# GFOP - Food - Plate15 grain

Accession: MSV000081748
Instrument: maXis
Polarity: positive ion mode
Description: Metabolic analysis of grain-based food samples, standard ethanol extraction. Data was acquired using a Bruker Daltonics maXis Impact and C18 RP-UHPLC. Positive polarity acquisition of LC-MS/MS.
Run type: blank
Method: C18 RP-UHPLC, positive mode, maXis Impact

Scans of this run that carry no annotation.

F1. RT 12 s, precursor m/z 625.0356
VERY STRONG at m/z 622.029.
MEDIUM at m/z 540.007; 623.032.

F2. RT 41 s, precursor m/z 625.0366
VERY STRONG at m/z 622.029.
MEDIUM at m/z 540.006; 623.032.

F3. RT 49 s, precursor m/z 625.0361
VERY STRONG at m/z 622.029.
MEDIUM at m/z 540.006; 623.032.

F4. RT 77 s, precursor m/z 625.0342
VERY STRONG at m/z 622.029.
MEDIUM at m/z 540.006; 623.031.
WEAK at m/z 477.989.

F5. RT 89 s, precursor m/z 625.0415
VERY STRONG at m/z 622.029.
MEDIUM at m/z 540.006; 623.031.
WEAK at m/z 477.989.

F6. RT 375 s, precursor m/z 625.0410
VERY STRONG at m/z 622.029.
MEDIUM at m/z 540.007; 623.031.

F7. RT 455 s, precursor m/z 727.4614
VERY STRONG at m/z 727.460.
WEAK at m/z 184.075.

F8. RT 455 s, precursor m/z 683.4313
VERY STRONG at m/z 683.434.

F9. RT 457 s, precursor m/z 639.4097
VERY STRONG at m/z 639.411.
WEAK at m/z 639.224.

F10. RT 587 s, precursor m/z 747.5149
VERY STRONG at m/z 575.504.
STRONG at m/z 184.075; 576.505; 603.535.
MEDIUM at m/z 239.241; 263.238; 313.274; 337.273; 577.515; 604.540.

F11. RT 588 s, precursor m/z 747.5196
VERY STRONG at m/z 575.505.
STRONG at m/z 184.073; 576.507.
MEDIUM at m/z 95.086; 313.281; 337.275; 577.509; 603.532; 604.543; 605.548.

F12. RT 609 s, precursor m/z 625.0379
VERY STRONG at m/z 622.030.
MEDIUM at m/z 540.006; 623.032.

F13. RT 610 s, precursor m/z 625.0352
VERY STRONG at m/z 622.029.
MEDIUM at m/z 540.006; 623.032.

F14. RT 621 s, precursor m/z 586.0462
VERY STRONG at m/z 558.017.
STRONG at m/z 586.048.
MEDIUM at m/z 393.969; 413.982; 455.990; 475.994; 557.947; 559.021.

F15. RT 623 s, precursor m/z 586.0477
VERY STRONG at m/z 558.017.
MEDIUM at m/z 331.956; 413.979; 455.991; 475.993; 559.018; 586.049.

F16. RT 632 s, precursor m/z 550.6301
VERY STRONG at m/z 550.627.
MEDIUM at m/z 494.004; 548.050.

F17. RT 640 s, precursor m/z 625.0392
VERY STRONG at m/z 622.029.
MEDIUM at m/z 540.006; 623.032.

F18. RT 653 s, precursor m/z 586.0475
VERY STRONG at m/z 558.016.
STRONG at m/z 586.045.
MEDIUM at m/z 393.972; 413.981; 455.999; 475.999; 559.020.
WEAK at m/z 411.983.

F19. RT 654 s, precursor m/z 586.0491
VERY STRONG at m/z 558.018.
STRONG at m/z 586.048.
MEDIUM at m/z 413.971; 455.987; 475.994; 559.021.
WEAK at m/z 393.970.

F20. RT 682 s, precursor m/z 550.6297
VERY STRONG at m/z 550.627.
MEDIUM at m/z 115.967.
WEAK at m/z 494.018.

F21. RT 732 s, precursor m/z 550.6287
VERY STRONG at m/z 550.628.
MEDIUM at m/z 298.348.

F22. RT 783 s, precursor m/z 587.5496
VERY STRONG at m/z 587.550.
WEAK at m/z 558.009.

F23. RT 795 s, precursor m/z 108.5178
VERY STRONG at m/z 97.010; 99.948.
STRONG at m/z 57.938; 90.949; 96.011; 101.948; 102.956; 106.014.
MEDIUM at m/z 98.962.

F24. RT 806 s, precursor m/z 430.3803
VERY STRONG at m/z 165.091.
STRONG at m/z 164.084.
MEDIUM at m/z 166.093; 205.125; 430.380.
WEAK at m/z 121.065; 177.086.

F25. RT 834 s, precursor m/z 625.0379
VERY STRONG at m/z 622.029.
MEDIUM at m/z 540.007; 623.032.
